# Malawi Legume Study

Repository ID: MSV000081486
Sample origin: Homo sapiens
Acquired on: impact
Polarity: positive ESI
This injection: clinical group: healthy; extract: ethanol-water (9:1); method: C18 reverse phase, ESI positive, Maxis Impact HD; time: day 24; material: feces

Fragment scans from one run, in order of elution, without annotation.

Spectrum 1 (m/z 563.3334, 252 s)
120.0158|14.0
159.1189|12.8
257.1575|13.4
319.2496|23.9
333.1492|11.9
337.2577|21.5
349.1749|11.9
509.2997|100.0
510.3071|36.1
527.3110|44.8
528.3210|24.8
545.3242|34.9
560.3181|14.9
563.3329|12.2

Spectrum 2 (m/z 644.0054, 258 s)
97.0697|10.8
159.0663|9.3
264.0069|11.5
284.0153|11.1
340.2697|11.8
347.0740|10.8
381.3262|19.5
387.2321|10.5
399.3269|13.0
430.1113|11.5
486.2215|9.9
523.0003|9.6
597.2035|10.5
644.0082|100.0

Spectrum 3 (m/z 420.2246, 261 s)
130.0647|16.8
166.0675|6.7
166.0880|22.4
235.1227|7.3
236.1321|8.1
282.1320|7.5
291.1692|28.5
292.1700|8.3
295.1024|7.5
295.1431|100.0
296.1465|8.1
301.1534|7.1
303.1693|9.1
418.3280|6.5

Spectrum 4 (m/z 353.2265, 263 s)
126.0918|6.5
147.1117|6.5
165.0896|8.5
185.0414|6.5
186.1374|8.7
212.0129|8.2
248.0437|8.0
261.9893|10.4
280.1181|7.0
282.1017|8.7
309.0526|7.0
309.0964|7.0
351.2132|8.2
353.2305|100.0

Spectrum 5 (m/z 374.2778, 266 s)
99.0440|6.0
109.1001|7.2
135.1162|7.6
159.1163|15.7
160.1181|6.7
161.1342|9.7
173.1341|6.3
199.1479|6.4
213.1622|7.5
337.2500|9.6
355.2647|100.0
356.2671|28.7
357.2664|7.6
374.2766|13.4

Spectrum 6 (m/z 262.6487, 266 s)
166.0821|11.1
196.1023|10.8
197.1075|16.9
206.1194|16.9
215.1185|18.7
224.1284|37.0
228.1437|15.4
232.1299|13.9
233.1298|83.4
237.1682|14.2
242.1378|100.0
245.1158|11.4
251.1387|25.3
260.1503|12.3

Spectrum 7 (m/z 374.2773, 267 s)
119.0833|5.0
147.1173|13.1
149.1337|5.3
159.1226|12.7
161.1307|13.9
173.1306|6.8
181.1239|6.6
199.1490|5.5
207.1390|5.0
241.1985|6.6
337.2540|7.3
355.2646|100.0
356.2640|24.5
374.2762|18.8

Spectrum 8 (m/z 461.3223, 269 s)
86.0964|6.9
124.0222|10.3
143.0878|6.7
172.0606|8.0
177.1280|7.7
252.1752|9.3
253.0065|6.9
346.6557|6.9
357.0630|7.7
397.9779|8.0
405.3515|8.5
409.2713|9.5
422.3005|7.7
461.3240|100.0

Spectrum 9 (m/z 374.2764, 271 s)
133.1006|4.8
145.1017|5.4
147.1170|7.1
159.1182|8.6
171.1171|5.1
213.1614|7.8
239.1814|5.8
245.1523|8.1
247.1698|10.7
337.2546|5.4
355.2633|100.0
356.2675|27.3
357.2697|4.8
374.2795|23.5

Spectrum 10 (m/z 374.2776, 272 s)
145.1006|6.3
159.1167|5.9
185.1321|4.4
199.1480|6.4
213.1636|6.6
227.1792|4.1
239.1801|11.2
245.1536|7.0
254.2025|6.5
273.1849|4.0
337.2531|5.6
355.2635|100.0
356.2671|30.5
374.2774|9.4

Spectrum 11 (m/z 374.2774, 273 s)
145.1011|5.6
159.1167|5.8
185.1322|4.1
199.1482|5.4
213.1647|6.2
227.1791|4.0
239.1797|9.0
245.1536|6.7
254.2032|5.1
273.1854|4.4
337.2537|5.9
355.2635|100.0
356.2671|28.9
374.2778|10.0

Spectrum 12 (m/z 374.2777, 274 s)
145.1012|4.4
159.1168|5.0
171.1162|3.6
185.1324|4.1
199.1487|5.4
213.1640|6.9
227.1794|4.0
239.1798|8.4
245.1539|7.4
254.2026|6.5
337.2520|5.0
355.2636|100.0
356.2667|30.2
374.2762|9.4

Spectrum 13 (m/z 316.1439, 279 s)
120.0784|22.1
124.0780|10.4
149.0600|81.0
150.0619|14.4
180.0731|11.9
180.1017|100.0
181.1068|20.5
196.0646|19.6
222.0436|19.4
240.0544|26.7
241.0647|12.1
256.2638|15.2
258.0670|8.6
303.1765|18.8

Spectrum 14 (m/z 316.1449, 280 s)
124.0750|11.9
134.0991|7.1
149.0368|6.0
149.0573|20.0
166.0873|6.1
178.0531|4.9
180.1025|100.0
181.1058|11.6
196.0641|6.6
214.0701|5.8
222.0453|11.1
240.0551|22.5
258.0652|11.5
303.1683|41.5

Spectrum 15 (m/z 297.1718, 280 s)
124.0747|11.0
125.0849|30.6
126.0914|53.2
131.0724|28.2
154.0758|56.7
164.0692|12.2
166.0864|100.0
167.0889|17.8
179.0950|13.7
180.1022|82.4
181.1032|12.5
235.1300|27.1
271.1449|18.1
291.1699|11.9

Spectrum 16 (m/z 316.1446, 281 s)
81.0687|8.8
105.0326|15.3
120.0800|10.4
124.0755|22.9
149.0593|59.7
150.0634|9.7
166.0875|12.0
180.1014|100.0
204.0328|16.2
222.0443|17.1
240.0533|14.3
258.0607|9.2
303.1722|28.8
304.1758|13.8

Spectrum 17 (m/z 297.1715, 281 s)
124.0655|12.2
125.0826|36.6
126.0901|57.7
127.0938|7.9
131.0734|36.2
154.0761|43.3
164.0694|10.5
166.0865|86.9
167.0907|12.9
172.0865|14.7
180.1034|100.0
235.1303|31.2
271.1432|9.3
291.1693|10.1

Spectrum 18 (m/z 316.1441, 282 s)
105.0332|8.4
121.0879|8.3
124.0749|11.8
134.0963|8.0
149.0589|46.1
150.0637|9.1
166.0859|11.9
178.0525|15.2
180.1014|100.0
181.1035|17.6
222.0416|12.9
240.0567|23.0
258.0643|10.9
303.1670|20.7

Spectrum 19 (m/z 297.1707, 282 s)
110.0615|8.2
124.0742|10.0
125.0801|16.1
126.0920|37.5
131.0716|15.4
140.0806|7.8
154.0768|69.8
164.0692|16.5
166.0864|100.0
172.0848|9.3
180.1015|58.3
235.1329|34.3
271.1428|11.3
295.2271|8.5

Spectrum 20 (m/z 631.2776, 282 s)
222.0459|10.4
240.0560|5.8
242.0651|7.4
328.6729|6.1
329.1111|6.3
345.0419|5.8
347.1296|28.8
348.1354|5.8
365.1425|18.4
366.1429|6.1
377.1457|9.7
400.1309|7.5
480.0648|5.8
631.2752|100.0

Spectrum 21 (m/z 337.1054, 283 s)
166.0851|1.9
180.1037|14.9
181.1101|3.4
222.0417|2.8
240.0490|2.3
243.2134|1.3
258.0670|2.4
293.1282|1.4
303.1682|5.5
304.1703|2.3
316.1427|9.5
319.2749|1.9
335.2225|1.5
337.1045|100.0

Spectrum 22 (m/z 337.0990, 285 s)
129.0505|13.6
134.0963|14.9
178.0530|15.8
180.1034|100.0
181.1070|14.9
196.0621|22.2
215.9904|16.3
222.0443|32.1
240.0545|95.9
303.1685|46.1
311.1870|14.5
316.1461|61.5
329.1197|14.9
335.2131|14.9

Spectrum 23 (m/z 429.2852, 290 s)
113.0998|9.2
119.0872|8.6
129.0726|9.8
144.0125|11.7
178.0561|8.6
288.0210|10.4
331.0914|10.7
345.1683|9.2
397.3228|12.3
411.2955|23.0
412.2838|11.0
413.3061|37.1
414.3111|13.2
429.2804|100.0

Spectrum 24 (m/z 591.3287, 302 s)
124.0754|10.7
175.0875|8.0
180.1044|64.2
219.0493|8.2
253.1319|8.0
262.0120|9.2
303.1730|58.7
304.1756|17.2
343.1666|100.0
344.1733|43.8
372.3191|7.7
468.2610|8.2
589.2949|10.9
591.3234|50.5

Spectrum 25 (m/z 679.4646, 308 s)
125.0416|1.3
205.0529|1.8
353.3741|2.1
365.1380|2.2
367.0952|1.5
433.1064|1.5
517.2226|1.4
563.0350|1.5
601.8155|1.4
623.0627|1.6
640.2891|1.4
645.4725|1.5
659.4899|1.3
679.4628|100.0

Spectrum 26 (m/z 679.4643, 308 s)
141.0221|0.8
254.8963|0.8
264.7042|1.5
340.1962|1.1
365.1458|1.9
367.1582|1.1
372.1082|1.0
389.2567|1.2
471.0650|0.8
538.9581|0.9
544.9694|1.0
593.5830|1.0
674.7120|0.9
679.4660|100.0

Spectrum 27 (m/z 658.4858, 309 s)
86.0963|12.1
101.0961|12.8
117.0918|100.0
118.0916|14.1
175.1326|88.6
233.1772|20.0
252.0944|11.0
291.2238|14.8
367.2624|11.4
407.3029|17.2
421.0818|12.1
530.0167|11.0
639.4684|13.1
658.4843|16.9

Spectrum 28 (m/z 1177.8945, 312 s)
175.1510|2.5
195.1392|2.6
215.1792|2.0
275.2047|3.0
339.2729|2.6
357.2816|100.0
358.2845|21.2
359.2903|5.1
375.2913|8.7
785.5992|30.2
786.5995|18.9
787.6096|4.5

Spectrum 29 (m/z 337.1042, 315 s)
91.0556|1.2
133.1004|1.6
145.1034|1.6
168.0976|1.7
198.0247|2.0
214.1003|1.0
215.1803|1.8
237.1694|1.6
289.1276|1.2
297.2668|1.4
298.2412|1.1
321.2698|2.9
335.2209|5.1
337.1068|100.0

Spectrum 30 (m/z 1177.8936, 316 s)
339.2706|5.5
357.2817|100.0
358.2850|24.6
359.2878|3.1
375.2924|12.6
376.2951|3.1
785.5974|40.1
786.6017|21.4
787.6045|6.1

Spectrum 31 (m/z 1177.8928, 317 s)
195.1391|2.2
215.1814|2.6
339.2707|6.7
357.2822|100.0
358.2854|27.5
359.2881|3.1
375.2935|13.7
376.2955|3.9
785.5977|49.7
786.5999|23.2
787.6028|6.7

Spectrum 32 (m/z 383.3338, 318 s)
105.0359|9.3
147.1177|18.9
149.1342|17.2
163.1478|11.0
177.1641|9.1
271.2475|10.5
301.2499|10.0
365.3188|36.0
366.3262|10.3
367.3284|11.2
381.2051|12.2
381.2460|17.2
381.4579|11.2
383.3369|100.0

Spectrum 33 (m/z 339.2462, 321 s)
149.0251|2.7
151.1170|3.1
209.0076|2.2
243.1763|2.5
269.0132|2.2
277.1754|2.4
289.0428|2.3
299.0182|3.3
320.2004|2.7
320.2285|2.3
321.2495|2.7
336.9443|2.8
337.1059|100.0
339.2501|12.5

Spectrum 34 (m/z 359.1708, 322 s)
129.0688|12.8
133.1017|14.4
147.1144|21.8
161.1333|26.2
163.0815|17.4
163.1476|15.4
165.1207|16.8
167.0863|14.4
175.1539|16.4
201.1627|14.4
215.1824|26.2
237.0637|14.4
247.1699|15.1
357.2822|100.0

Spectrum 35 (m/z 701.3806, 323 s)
184.0765|20.9
201.1127|8.1
245.1590|8.6
248.8973|7.6
337.0988|10.5
488.9081|8.1
496.0776|8.8
497.2860|7.1
533.0276|11.2
539.3163|16.4
596.7974|7.6
644.0127|25.7
696.5072|7.6
701.3765|100.0

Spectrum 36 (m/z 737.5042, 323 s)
183.0728|9.4
184.0714|10.6
208.0312|8.5
233.1257|11.2
280.1762|9.7
299.1796|7.9
317.1942|7.9
335.1880|10.3
372.1653|8.8
507.0494|8.8
640.2108|10.0
699.4319|9.4
734.3535|8.5
737.5098|100.0

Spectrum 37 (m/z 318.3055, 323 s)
136.1299|10.9
149.0604|17.4
158.9995|11.5
200.0928|10.0
206.9779|9.7
246.9671|8.4
252.2653|10.3
253.1757|10.3
256.2659|10.9
282.2840|15.9
283.2849|12.5
300.2893|50.8
316.2299|15.6
318.3012|100.0

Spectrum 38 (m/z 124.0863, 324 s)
84.0463|4.2
124.0877|100.0

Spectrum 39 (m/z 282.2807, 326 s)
83.0693|7.9
95.0867|16.9
97.0692|9.4
97.1016|16.6
124.0804|8.5
126.1379|7.9
153.1290|9.1
155.0366|9.7
177.0201|10.3
190.1733|10.9
214.0948|8.8
252.2691|16.3
264.2715|15.1
282.2833|100.0

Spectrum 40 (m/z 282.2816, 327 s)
83.0858|5.5
111.1176|9.6
147.1183|12.1
149.1333|9.4
156.1391|6.1
161.1354|6.1
162.1363|10.0
213.0847|5.7
245.2309|13.5
252.2693|13.5
253.2505|7.2
254.2475|6.3
264.2721|14.5
282.2831|100.0

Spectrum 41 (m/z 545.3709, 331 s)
97.0965|9.6
104.1094|9.2
162.1128|15.5
170.0467|8.6
177.0143|9.9
211.1171|8.6
252.0652|13.2
256.1474|10.6
273.8760|8.9
400.8631|9.9
456.9826|8.9
483.2153|9.6
497.5060|8.9
545.3732|100.0

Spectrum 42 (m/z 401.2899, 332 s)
102.0535|5.6
113.0618|5.3
130.0503|5.8
137.1318|5.1
146.0844|7.8
206.1318|6.0
210.9077|4.9
213.0755|7.2
215.1488|4.9
384.3351|7.4
387.4598|5.5
399.2850|5.8
399.3151|21.9
401.2894|100.0

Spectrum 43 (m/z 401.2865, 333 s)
97.0265|4.4
123.9939|4.4
223.0349|4.8
233.0185|4.7
281.1261|4.1
294.9615|5.6
296.9771|6.2
323.9609|4.2
366.2548|4.4
382.0219|5.3
385.2762|4.7
395.1240|5.4
399.3119|16.8
401.2878|100.0

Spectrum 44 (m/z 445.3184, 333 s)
80.9460|10.6
107.0740|8.5
135.1162|9.1
269.1485|11.8
271.0358|7.9
295.9661|10.6
317.2165|9.7
334.9814|9.4
362.8471|7.9
366.0849|9.7
379.9569|7.6
390.2834|8.2
443.3564|8.5
445.3140|100.0

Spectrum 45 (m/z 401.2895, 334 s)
102.0558|9.8
145.0343|8.1
213.1197|9.2
271.0066|9.2
279.1545|10.5
283.1668|10.8
315.9916|10.8
336.0618|10.2
376.1764|9.5
376.3437|12.9
382.0154|19.3
385.1538|12.5
399.3065|13.9
401.2898|100.0

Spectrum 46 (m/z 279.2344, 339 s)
81.0711|39.7
95.0844|33.8
109.1019|42.4
123.1169|38.2
131.0827|11.2
137.1420|12.9
161.1298|14.1
165.1169|11.2
178.0097|8.8
194.9805|8.8
218.0566|9.7
219.2047|11.2
261.2221|18.8
279.2377|100.0

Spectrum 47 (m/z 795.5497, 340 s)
93.0700|3.1
117.0910|6.0
135.1190|3.7
136.9089|3.3
231.1213|3.4
295.2281|2.9
311.0571|3.5
365.1124|3.3
527.2938|3.0
643.0285|3.4
752.3005|3.4
765.2798|3.0
785.0056|3.2
795.5482|100.0

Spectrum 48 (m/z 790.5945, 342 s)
107.0840|14.2
169.0414|19.5
173.1369|14.2
195.1077|15.3
305.1782|19.5
354.9581|18.4
418.6967|14.7
426.3047|14.7
512.1126|18.9
679.4253|18.9
726.0779|15.3
757.2370|18.4
773.5764|19.5
790.5880|100.0

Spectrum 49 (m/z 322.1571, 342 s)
81.0694|12.1
97.0276|9.5
127.0412|13.0
143.0058|9.5
149.1292|8.5
189.0126|8.9
200.0535|8.0
232.1261|16.7
237.0240|9.1
241.1291|100.0
250.1392|15.8
273.1410|8.7
313.1530|14.3
319.1996|9.8

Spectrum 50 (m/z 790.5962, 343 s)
168.0398|93.0
169.1016|65.1
174.0244|60.5
174.9012|62.8
175.1342|100.0
183.9360|69.8
273.1054|65.1
336.1652|65.1
349.2597|62.8
353.2208|69.8
461.6945|74.4
463.0233|81.4
634.1738|88.4
643.2537|69.8

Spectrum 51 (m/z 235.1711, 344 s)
126.0313|6.3
135.0765|5.7
156.0868|9.7
163.1415|6.9
168.0403|8.6
173.1275|6.0
179.1087|18.3
194.9465|8.3
201.0544|7.7
214.0768|6.3
217.0406|6.0
218.0648|9.5
222.0707|7.5
235.1731|100.0

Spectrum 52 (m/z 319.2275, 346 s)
81.0708|5.9
119.0880|3.0
150.0644|4.9
151.0964|2.9
192.9400|2.2
220.1803|2.3
227.8922|2.3
243.2219|3.9
257.1635|3.0
301.2164|15.1
302.2182|2.0
315.1854|3.2
317.1062|2.8
319.2275|100.0

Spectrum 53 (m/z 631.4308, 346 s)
317.1839|16.3
318.1807|5.5
335.1947|100.0
336.1949|17.0
337.1020|9.5
337.1947|6.7
353.2014|95.3
354.2010|5.8
595.4075|27.0
596.4065|10.6
613.4205|15.9
615.4288|6.2
629.3452|5.3
631.4322|13.5

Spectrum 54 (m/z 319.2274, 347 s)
105.0434|1.3
123.1144|1.6
128.9550|1.6
131.0900|1.7
135.0812|1.3
145.0507|1.7
145.0877|1.5
151.0782|1.2
301.2170|14.9
302.2219|3.7
303.2194|2.0
317.2164|1.8
317.3256|1.3
319.2283|100.0

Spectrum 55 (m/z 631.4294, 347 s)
317.1814|24.9
335.1918|100.0
336.1986|12.4
337.1026|6.2
351.1690|4.1
353.2017|68.2
354.2085|10.9
371.2101|4.4
595.4077|23.5
596.4156|10.3
613.4240|23.1
614.4331|8.6
628.3428|3.6
631.4321|13.6

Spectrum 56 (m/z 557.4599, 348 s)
119.0871|7.1
159.1161|11.7
202.1641|6.3
215.1694|5.8
231.2156|7.4
279.2324|6.4
307.1198|7.2
331.2518|6.3
373.3159|5.8
521.4515|7.2
539.4489|11.2
540.4518|7.9
550.8021|5.5
557.4642|100.0

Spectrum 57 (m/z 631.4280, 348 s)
317.1822|16.4
335.1895|64.1
336.2000|9.9
337.1068|28.5
353.2047|100.0
354.1985|25.4
358.2070|10.4
527.2550|9.6
595.3964|18.4
596.4111|13.0
613.4218|17.5
614.4221|20.3
629.2576|11.0
631.4233|22.9

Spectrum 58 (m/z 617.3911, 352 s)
212.9193|10.7
243.9426|8.3
245.9372|15.2
247.9344|11.2
269.9397|8.3
277.0869|11.6
287.9488|10.2
289.9442|9.6
331.9560|8.4
351.9636|10.2
475.9986|10.7
477.9916|11.5
540.0110|27.5
617.3915|100.0

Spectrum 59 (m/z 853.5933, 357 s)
86.0980|3.2
237.9306|5.0
262.8962|3.4
310.2402|3.0
354.7309|4.3
414.1210|3.0
501.7239|3.2
597.2710|3.8
638.1576|4.5
770.4318|3.0
849.6260|7.3
850.6451|10.0
852.0858|3.6
853.5885|100.0

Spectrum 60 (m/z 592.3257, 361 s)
124.0755|3.6
180.1024|36.5
181.1041|5.0
273.1585|6.2
299.1410|11.6
300.1440|6.9
301.1557|100.0
302.1653|8.6
303.1326|3.7
303.1743|24.4
343.1688|14.5
466.2356|10.4
468.2368|5.1
592.3251|8.1
